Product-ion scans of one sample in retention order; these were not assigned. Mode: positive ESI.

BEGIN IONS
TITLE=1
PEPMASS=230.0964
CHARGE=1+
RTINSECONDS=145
81.0700 39
119.0851 45
145.1013 45
147.0797 35
149.0593 115
151.0317 63
173.0960 36
173.1325 42
174.1272 84
187.1101 37
188.0703 36
194.9439 55
203.0936 111
204.1016 44
205.1217 38
220.9597 35
224.2376 40
230.0963 999
END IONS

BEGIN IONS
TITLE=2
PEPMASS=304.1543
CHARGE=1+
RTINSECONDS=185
74.0968 157
90.9769 77
212.1434 846
213.1461 172
224.2553 118
253.8818 69
258.1501 58
276.1583 488
277.1622 79
293.1371 63
304.1537 999
END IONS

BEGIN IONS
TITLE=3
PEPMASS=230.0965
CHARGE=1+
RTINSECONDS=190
69.0706 40
119.0860 37
145.1016 44
149.0599 87
151.0321 70
157.1007 35
161.0953 31
174.1277 87
187.1481 35
188.0693 38
189.0901 31
194.9429 40
203.0936 104
204.1006 77
205.1218 30
208.9541 42
224.2429 63
230.0964 999
END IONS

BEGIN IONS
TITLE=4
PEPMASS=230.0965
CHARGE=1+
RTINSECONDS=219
95.0863 38
119.0861 44
131.0849 37
145.1013 59
149.0594 97
149.0957 40
151.0324 94
159.1163 36
174.1276 94
185.1316 86
188.0712 38
203.0935 108
203.1427 43
204.1014 84
208.9560 37
215.1426 45
224.2382 36
230.0963 999
END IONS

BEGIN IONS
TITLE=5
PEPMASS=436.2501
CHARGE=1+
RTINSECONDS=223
74.0971 166
95.0463 41
185.1315 35
191.0871 79
224.2616 42
436.2502 999
END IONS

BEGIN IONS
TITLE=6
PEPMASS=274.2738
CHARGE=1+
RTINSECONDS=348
57.0705 103
65.0242 38
70.0656 76
71.0860 40
73.0290 69
74.0971 65
81.0704 42
88.0761 140
95.0863 51
106.0866 117
123.0810 53
133.1008 53
147.0806 59
202.2169 60
228.2314 49
231.1376 52
256.2635 76
274.2731 999
END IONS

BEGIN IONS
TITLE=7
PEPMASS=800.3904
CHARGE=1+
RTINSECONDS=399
71.9320 44
84.0813 69
88.9296 57
180.0266 51
224.2493 67
224.2717 49
299.3031 50
359.7971 48
480.2581 57
498.2757 161
499.2776 74
711.3580 57
800.3885 999
END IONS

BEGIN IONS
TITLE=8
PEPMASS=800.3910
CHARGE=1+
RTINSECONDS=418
70.0656 83
84.0809 58
86.0969 114
88.9296 64
156.8640 63
197.8582 63
224.2566 87
303.2286 65
333.8857 63
336.2228 57
450.2272 97
480.2681 71
800.3906 999
END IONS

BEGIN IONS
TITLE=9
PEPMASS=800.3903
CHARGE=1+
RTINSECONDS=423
88.9298 55
89.0601 52
99.9526 46
128.8942 44
219.8806 109
228.8204 52
231.8126 48
442.2346 50
450.2254 159
451.2253 69
477.5293 50
480.2655 65
498.2726 95
800.3906 999
END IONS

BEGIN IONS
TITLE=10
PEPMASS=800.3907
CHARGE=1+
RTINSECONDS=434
66.8901 44
72.0813 64
84.0807 71
225.0657 91
450.2270 107
496.2584 51
498.2742 75
800.3896 999
END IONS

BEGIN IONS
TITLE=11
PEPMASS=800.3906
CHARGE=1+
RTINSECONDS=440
179.0378 45
184.7973 51
303.3243 160
327.2887 49
450.2273 134
498.2733 116
800.3914 999
END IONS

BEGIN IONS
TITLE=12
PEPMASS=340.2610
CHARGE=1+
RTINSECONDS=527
57.0705 124
74.0970 999
75.1003 58
98.9846 402
END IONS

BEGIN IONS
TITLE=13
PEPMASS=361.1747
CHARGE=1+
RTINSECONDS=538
57.0706 100
73.9122 44
74.0970 999
90.9773 237
102.0922 57
123.1165 58
123.9221 44
158.9642 70
173.9377 49
224.2490 79
289.2125 53
303.3421 49
343.2269 46
361.1748 801
END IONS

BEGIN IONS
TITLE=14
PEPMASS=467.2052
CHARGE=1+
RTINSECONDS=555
57.0707 83
62.9825 375
74.0972 577
80.9480 84
89.0601 318
133.0856 150
198.9648 999
199.9678 65
216.9913 500
235.0545 67
242.9553 369
287.8793 63
303.3266 149
311.0900 425
355.0793 685
356.0836 76
467.2050 819
END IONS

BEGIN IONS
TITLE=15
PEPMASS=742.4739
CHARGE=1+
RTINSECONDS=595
57.0706 33
74.0970 212
90.9773 36
136.0614 53
303.3302 39
589.4284 999
590.4329 351
591.4319 68
END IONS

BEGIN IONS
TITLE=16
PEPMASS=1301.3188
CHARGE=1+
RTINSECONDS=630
144.8204 13
167.0545 11
285.0104 14
303.3357 32
329.7607 13
357.0679 17
1286.3193 15
1301.3198 999
END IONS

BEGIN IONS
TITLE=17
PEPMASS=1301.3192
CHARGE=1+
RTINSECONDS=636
121.1030 7
144.9199 9
301.0620 10
303.3251 20
355.0702 10
357.0684 12
358.0700 8
361.0268 13
424.4024 8
919.7300 7
1301.3196 999
END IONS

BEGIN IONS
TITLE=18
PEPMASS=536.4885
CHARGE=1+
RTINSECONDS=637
57.0706 113
74.0970 999
75.1003 47
281.2955 32
282.2785 188
283.2813 35
END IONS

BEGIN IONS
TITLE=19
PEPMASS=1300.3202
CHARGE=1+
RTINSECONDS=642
91.0581 14
167.0559 21
218.0169 43
225.0428 13
285.0114 31
287.0083 22
299.0593 21
300.0633 20
301.0609 25
303.3393 13
355.0703 16
356.0726 14
357.0699 17
359.0270 21
360.0287 21
361.0285 17
1285.2943 14
1300.3223 999
END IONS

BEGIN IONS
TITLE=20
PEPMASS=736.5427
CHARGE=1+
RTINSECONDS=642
57.0706 153
59.0499 41
74.0970 999
75.1004 40
327.0772 53
383.1396 79
439.2025 86
440.2058 32
457.3767 103
495.2658 74
551.3261 70
607.3880 31
END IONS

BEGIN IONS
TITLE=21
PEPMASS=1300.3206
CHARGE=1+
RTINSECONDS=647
91.0577 12
167.0553 20
285.0097 24
287.0089 21
288.0107 10
299.0613 16
301.0609 18
303.3415 14
325.3153 12
356.0706 16
357.0703 16
358.0704 11
360.0298 14
361.0270 17
1285.3157 14
1286.2987 14
1287.3059 13
1300.3220 999
END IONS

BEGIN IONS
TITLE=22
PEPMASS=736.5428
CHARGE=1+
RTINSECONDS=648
57.0705 155
59.0498 35
74.0970 999
75.1004 49
218.0140 50
327.0766 62
383.1411 89
439.2025 107
457.3748 104
495.2671 90
496.2672 32
551.3307 83
552.3308 42
607.3865 42
END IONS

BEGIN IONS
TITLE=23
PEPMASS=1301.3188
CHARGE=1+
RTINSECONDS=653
144.8194 7
144.9204 8
146.9264 7
167.0558 8
286.0108 9
299.0630 11
301.0611 9
303.3105 13
303.3449 9
325.3134 12
325.3514 8
355.0695 9
356.0685 7
357.0680 11
362.0222 9
751.6550 7
1286.3170 14
1301.3186 999
END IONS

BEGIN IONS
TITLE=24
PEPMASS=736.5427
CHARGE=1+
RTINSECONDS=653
57.0706 165
59.0498 40
74.0970 999
75.1001 41
218.0043 46
327.0782 50
383.1411 76
439.2029 119
440.2079 38
457.3757 58
495.2660 79
496.2652 34
551.3280 74
552.3325 37
607.3919 37
END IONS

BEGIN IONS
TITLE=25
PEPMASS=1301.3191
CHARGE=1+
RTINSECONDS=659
144.9202 11
167.0553 7
225.0435 9
285.0096 8
287.0085 10
299.0618 12
300.0644 9
301.0611 12
303.3412 11
325.3143 10
325.3538 6
355.0721 7
357.0688 11
361.0268 10
894.2501 6
1286.3169 12
1287.2959 12
1301.3197 999
END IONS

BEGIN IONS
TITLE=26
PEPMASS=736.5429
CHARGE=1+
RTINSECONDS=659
57.0706 167
59.0499 54
71.0862 50
74.0970 999
75.1003 36
85.1015 34
327.0782 55
383.1409 69
439.2032 108
495.2647 76
496.2687 32
551.3302 84
607.3909 33
END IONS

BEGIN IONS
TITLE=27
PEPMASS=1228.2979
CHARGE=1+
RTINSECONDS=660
91.0575 91
287.0083 46
299.0587 46
303.3118 87
303.3489 72
320.9835 43
357.0690 51
359.0293 45
361.0256 43
735.4821 41
1228.2942 999
END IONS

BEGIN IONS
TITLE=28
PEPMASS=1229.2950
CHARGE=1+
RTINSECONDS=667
152.1399 33
217.0512 263
301.0604 40
303.3312 70
787.2770 34
1229.2954 999
END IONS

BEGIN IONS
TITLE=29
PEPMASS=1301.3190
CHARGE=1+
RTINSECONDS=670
144.9193 12
144.9311 7
167.0554 10
225.0424 7
285.0108 11
287.0080 10
301.0595 9
303.3192 17
325.3134 8
356.0713 8
357.0680 8
358.0702 11
359.0688 9
361.0289 13
362.0272 7
1286.2920 9
1287.2974 10
1301.3204 999
END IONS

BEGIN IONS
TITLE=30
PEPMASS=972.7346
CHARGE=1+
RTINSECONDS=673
74.0970 999
75.1000 31
90.9769 66
158.9644 104
226.9508 171
303.3189 77
362.9229 59
430.9084 34
721.7410 34
END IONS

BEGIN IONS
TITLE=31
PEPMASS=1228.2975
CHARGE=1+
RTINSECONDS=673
91.0576 52
107.0851 49
110.1434 29
135.1165 33
158.9643 34
285.0103 80
286.0112 58
287.0090 50
299.0627 62
301.0612 60
307.3097 28
355.0697 35
357.0679 69
358.0684 35
359.0254 41
360.0278 42
361.0280 46
1228.2963 999
END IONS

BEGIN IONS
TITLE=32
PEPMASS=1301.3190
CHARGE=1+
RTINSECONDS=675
144.9193 11
167.0555 7
226.9527 9
285.0102 17
287.0070 13
299.0624 12
300.0638 8
301.0610 11
325.3111 11
355.0726 7
357.0683 15
360.0301 9
361.0289 13
362.0264 7
363.0231 7
1286.3159 8
1287.2834 9
1301.3201 999
END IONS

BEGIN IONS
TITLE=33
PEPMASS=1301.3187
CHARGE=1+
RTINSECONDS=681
144.9193 10
167.0563 8
226.9511 10
285.0099 11
286.0111 12
287.0095 14
299.0615 12
300.0628 11
301.0595 15
325.3111 9
355.0714 11
356.0733 8
357.0677 12
358.0679 8
361.0266 15
1286.3024 11
1287.2982 10
1301.3202 999
END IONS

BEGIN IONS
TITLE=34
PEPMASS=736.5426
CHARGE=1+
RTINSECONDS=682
57.0706 181
59.0498 44
71.0862 40
74.0970 999
75.1002 45
327.0783 58
383.1409 74
439.2026 102
440.2046 31
495.2675 85
496.2673 33
551.3282 70
552.3320 37
607.3866 37
END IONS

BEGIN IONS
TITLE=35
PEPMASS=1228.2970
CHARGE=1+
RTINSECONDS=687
90.9770 42
91.0578 46
129.9878 38
158.9639 27
167.0558 31
226.9512 67
285.0094 48
286.0092 33
287.0094 42
299.0630 57
301.0575 54
355.0682 30
356.0688 33
357.0687 61
358.0724 27
361.0264 42
363.0261 35
1228.2970 999
END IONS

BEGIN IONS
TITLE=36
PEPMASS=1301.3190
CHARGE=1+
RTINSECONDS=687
144.9186 11
158.9637 9
167.0554 10
225.0431 9
226.9519 14
285.0098 13
286.0103 7
287.0095 8
299.0622 13
300.0624 10
301.0609 11
325.3116 10
355.0712 8
357.0685 10
360.0295 8
361.0287 9
1286.3029 8
1301.3201 999
END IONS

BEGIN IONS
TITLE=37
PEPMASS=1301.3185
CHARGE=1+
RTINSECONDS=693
144.9193 10
167.0557 8
226.9519 17
285.0104 12
286.0110 10
287.0088 13
299.0615 10
300.0627 8
301.0604 13
325.3115 8
355.0695 11
356.0714 10
357.0674 17
358.0674 9
359.0278 8
361.0280 12
1286.3053 11
1301.3192 999
END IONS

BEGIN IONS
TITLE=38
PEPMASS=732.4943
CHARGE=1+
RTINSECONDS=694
57.0706 157
71.0862 44
74.0970 999
75.1002 49
89.0599 36
90.9771 63
98.9843 31
114.9615 201
158.9640 53
210.9046 194
226.9511 87
END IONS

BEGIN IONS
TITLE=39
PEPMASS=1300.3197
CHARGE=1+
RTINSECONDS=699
91.0578 19
167.0553 27
225.0419 19
226.9519 16
285.0083 34
286.0098 33
287.0070 28
299.0613 31
300.0614 23
301.0588 27
355.0696 19
356.0716 16
357.0672 38
358.0674 19
359.0247 23
360.0268 20
361.0268 37
1300.3207 999
END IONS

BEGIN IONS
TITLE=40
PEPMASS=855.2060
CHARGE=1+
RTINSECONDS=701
74.0970 999
75.1003 47
81.0702 37
90.9770 71
158.9635 55
226.9511 85
303.3451 46
722.6259 214
855.2067 285
END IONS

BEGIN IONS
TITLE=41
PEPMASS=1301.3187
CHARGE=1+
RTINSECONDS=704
144.9191 10
158.9642 7
167.0559 11
226.9519 16
285.0103 12
286.0112 10
287.0078 11
299.0624 11
300.0629 8
301.0608 11
325.3105 10
357.0660 14
358.0717 8
360.0292 9
361.0266 11
362.0256 8
1286.3118 11
1301.3193 999
END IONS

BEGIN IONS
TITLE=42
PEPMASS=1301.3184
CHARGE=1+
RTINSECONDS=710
144.9191 10
158.9644 7
167.0558 7
226.9507 16
285.0104 10
286.0110 8
287.0067 13
299.0628 9
301.0591 12
325.3101 9
357.0677 12
359.0301 8
360.0299 7
361.0248 12
825.6561 19
826.6634 11
1286.3112 11
1301.3201 999
END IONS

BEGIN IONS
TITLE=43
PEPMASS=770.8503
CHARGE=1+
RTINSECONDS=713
57.0706 108
71.0863 50
74.0970 410
90.9771 671
105.0005 33
158.9640 626
217.8288 59
226.9513 999
227.9553 54
294.9368 42
362.9260 81
704.6163 61
END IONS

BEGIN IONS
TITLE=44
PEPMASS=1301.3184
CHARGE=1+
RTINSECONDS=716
90.9772 8
144.9193 10
167.0559 12
226.9513 13
285.0107 11
287.0081 11
299.0609 15
301.0613 13
325.3114 9
357.0689 9
358.0697 9
361.0294 11
362.0256 8
825.6547 57
826.6595 26
1286.3026 13
1287.3083 8
1301.3187 999
END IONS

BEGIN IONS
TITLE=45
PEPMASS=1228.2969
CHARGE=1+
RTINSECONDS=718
90.9769 70
91.0577 36
129.9873 28
158.9641 73
226.9514 96
265.9615 26
285.0095 43
286.0136 23
299.0618 36
300.0610 28
355.0721 32
356.0707 30
357.0676 38
358.0688 33
360.0310 29
361.0275 38
362.9227 27
1228.2964 999
END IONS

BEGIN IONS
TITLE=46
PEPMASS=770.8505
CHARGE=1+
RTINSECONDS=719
57.0706 50
71.0861 42
74.0970 237
90.9771 636
105.0006 33
158.9640 533
217.8228 51
226.9513 999
227.9550 45
294.9373 35
362.9267 87
704.6078 35
END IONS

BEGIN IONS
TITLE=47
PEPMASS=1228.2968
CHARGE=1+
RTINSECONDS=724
90.9769 72
91.0574 60
158.9640 53
225.0435 29
226.9520 115
265.9617 29
287.0063 45
288.0077 33
299.0613 39
300.0639 30
301.0573 45
303.3165 42
303.3506 25
357.0684 40
359.0249 30
361.0282 46
362.0264 28
1228.2958 999
END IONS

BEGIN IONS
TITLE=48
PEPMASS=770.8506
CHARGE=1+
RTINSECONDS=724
57.0705 60
74.0970 203
90.9771 639
105.0007 31
158.9640 601
217.8188 58
226.9513 999
227.9549 40
294.9401 37
362.9267 108
704.6226 38
END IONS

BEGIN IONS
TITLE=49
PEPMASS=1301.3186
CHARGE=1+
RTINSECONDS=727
144.9188 10
158.9640 8
167.0557 10
226.9531 13
285.0117 10
286.0096 9
287.0092 10
299.0624 8
301.0614 12
325.3103 10
355.0692 7
356.0717 8
357.0683 11
361.0258 14
825.6558 26
826.6503 13
1286.3158 10
1301.3202 999
END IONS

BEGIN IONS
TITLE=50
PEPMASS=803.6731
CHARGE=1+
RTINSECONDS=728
57.0706 18
59.0499 11
71.0862 9
74.0971 78
81.0703 8
90.9771 27
120.9874 15
146.0189 9
158.9641 20
200.9103 13
226.9514 27
303.3178 16
434.2877 32
736.6431 258
737.6470 122
738.6540 19
803.6729 999
END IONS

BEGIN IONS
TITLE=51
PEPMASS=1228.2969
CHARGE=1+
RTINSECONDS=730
90.9772 54
91.0577 39
158.9646 47
167.0547 38
217.8511 58
217.8768 61
226.9518 87
285.0096 38
287.0085 45
299.0626 53
300.0596 24
303.3240 30
356.0731 24
357.0677 33
358.0687 27
360.0299 35
361.0277 31
1228.2970 999
END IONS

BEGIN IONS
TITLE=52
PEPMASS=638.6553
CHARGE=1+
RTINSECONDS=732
57.0706 99
59.0498 31
61.0767 32
71.0861 37
74.0970 495
281.2948 253
282.2782 999
283.2584 74
283.2823 143
299.3055 246
300.3089 56
309.3261 253
310.3092 963
311.3177 194
327.3365 206
328.3398 56
565.5671 98
566.5687 45
END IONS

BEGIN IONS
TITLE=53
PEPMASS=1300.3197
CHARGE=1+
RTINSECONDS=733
91.0578 15
167.0553 27
225.0417 18
285.0079 33
286.0100 18
287.0065 31
299.0613 30
300.0614 19
301.0585 25
355.0687 22
356.0697 18
357.0683 31
358.0675 16
359.0253 18
360.0275 19
361.0260 28
497.4336 17
1300.3215 999
END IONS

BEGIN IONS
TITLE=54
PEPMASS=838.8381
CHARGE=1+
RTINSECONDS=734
74.0970 696
75.1005 35
90.9771 438
158.9641 472
226.9514 999
227.9552 41
294.9399 41
362.9266 185
430.9133 57
END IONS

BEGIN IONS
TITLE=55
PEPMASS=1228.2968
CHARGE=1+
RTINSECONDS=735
91.0578 43
149.0455 34
167.0554 35
225.0437 32
226.9531 48
285.0115 69
287.0080 59
299.0600 46
300.0637 35
301.0597 39
303.3279 122
355.0693 30
356.0720 32
357.0696 54
360.0315 28
361.0289 61
362.0262 39
1228.2964 999
END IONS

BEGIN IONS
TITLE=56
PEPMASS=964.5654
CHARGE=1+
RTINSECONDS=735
74.0970 167
90.9771 999
158.9639 695
226.9512 657
692.6171 213
693.6194 113
END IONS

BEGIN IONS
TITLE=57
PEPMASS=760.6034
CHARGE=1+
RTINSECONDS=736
74.0970 55
76.9550 42
90.9771 44
692.6162 999
693.6196 532
694.6219 146
END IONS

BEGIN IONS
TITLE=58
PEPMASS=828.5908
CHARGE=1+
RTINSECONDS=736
74.0970 191
76.9553 43
90.9772 55
217.8173 121
226.9505 81
692.6160 999
693.6189 546
694.6213 150
722.6215 44
END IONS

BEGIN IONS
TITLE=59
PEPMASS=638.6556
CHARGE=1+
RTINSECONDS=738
57.0706 102
71.0862 42
74.0970 496
281.2950 255
282.2784 999
283.2581 71
283.2821 137
299.3055 245
300.3093 50
309.3262 246
310.3094 923
311.3105 182
327.3369 219
328.3402 62
565.5665 81
566.5700 47
END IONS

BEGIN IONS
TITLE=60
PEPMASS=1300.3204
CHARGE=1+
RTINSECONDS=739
167.0554 22
225.0425 18
285.0091 38
286.0095 25
287.0071 28
299.0618 27
300.0608 21
301.0590 32
303.3378 16
355.0697 21
356.0702 23
357.0677 28
358.0686 17
359.0257 20
360.0251 16
361.0258 31
497.4313 21
1300.3214 999
END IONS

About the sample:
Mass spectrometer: Q Exactive HF
Sample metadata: run type: blank
Title: Tuebingen Forest Soil Meta-Metabolome
Keywords: Soil, Meta-Metabolome
